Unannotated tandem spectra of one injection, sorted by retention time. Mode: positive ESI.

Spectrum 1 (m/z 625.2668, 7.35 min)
393.9704 , 4; 475.9936 , 4; 477.9883 , 6; 540.0048 , 14; 558.0154 , 5; 622.0287 , 100; 623.0316 , 24; 625.2665 , 5

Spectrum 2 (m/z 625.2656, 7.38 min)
393.9680 , 3; 455.9868 , 3; 475.9930 , 4; 477.9886 , 6; 540.0048 , 13; 552.2369 , 6; 558.0163 , 5; 581.2745 , 5; 622.0283 , 100; 623.0320 , 24; 625.2651 , 18

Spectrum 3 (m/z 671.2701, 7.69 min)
346.2696 , 100; 347.2188 , 3; 347.2740 , 27; 348.2811 , 4; 481.2237 , 3; 482.2273 , 8; 498.2239 , 4; 509.2126 , 4; 510.2227 , 4; 541.2385 , 4; 569.2431 , 26; 570.2409 , 7; 580.2252 , 6; 597.2352 , 9; 598.2337 , 8; 612.2662 , 5; 621.2343 , 3; 671.2726 , 52

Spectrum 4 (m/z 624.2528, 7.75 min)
477.9879 , 4; 540.0058 , 11; 558.0148 , 4; 605.2385 , 3; 622.0281 , 100

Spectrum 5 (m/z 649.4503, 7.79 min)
649.4506 , 100

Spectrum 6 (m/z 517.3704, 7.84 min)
345.0616 , 3; 517.3715 , 100

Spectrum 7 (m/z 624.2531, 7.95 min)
477.9900 , 4; 540.0069 , 10; 558.0165 , 3; 605.2388 , 3; 622.0287 , 100

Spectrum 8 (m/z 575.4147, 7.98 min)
575.4136 , 100

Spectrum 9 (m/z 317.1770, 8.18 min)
109.0995 , 4; 110.9741 , 8; 128.9853 , 8; 146.9983 , 5; 153.0201 , 3; 217.0735 , 3; 279.1241 , 6; 297.1367 , 4; 317.1771 , 100

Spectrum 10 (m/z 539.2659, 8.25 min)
451.2211 , 5; 495.2628 , 3; 497.2783 , 12; 498.2780 , 3; 539.2631 , 100

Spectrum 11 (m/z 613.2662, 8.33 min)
424.2252 , 5; 425.2029 , 3; 481.2265 , 3; 483.2396 , 12; 496.2462 , 5; 497.2201 , 7; 511.2383 , 3; 512.2397 , 3; 526.2495 , 3; 527.2695 , 18; 528.2667 , 5; 537.2558 , 4; 543.2535 , 3; 550.2432 , 4; 569.2809 , 15; 570.2474 , 31; 571.2538 , 100; 572.2534 , 26; 573.2591 , 6; 613.2653 , 34

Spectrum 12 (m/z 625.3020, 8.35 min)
393.9695 , 3; 477.9887 , 5; 540.0048 , 12; 552.2736 , 12; 553.2757 , 5; 558.0165 , 5; 565.2817 , 8; 566.2844 , 5; 622.0289 , 100; 623.0309 , 24; 625.3021 , 47

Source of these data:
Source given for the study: food metagenome
Mass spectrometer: maXis
This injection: material: food and beverage; method: C18 RP-UHPLC, Bruker maXis Impact Q-TOF, positive mode LC-MS/MS; extract: ethanol
Project: Global Foodomics dataset 3500
Keywords: food
MassIVE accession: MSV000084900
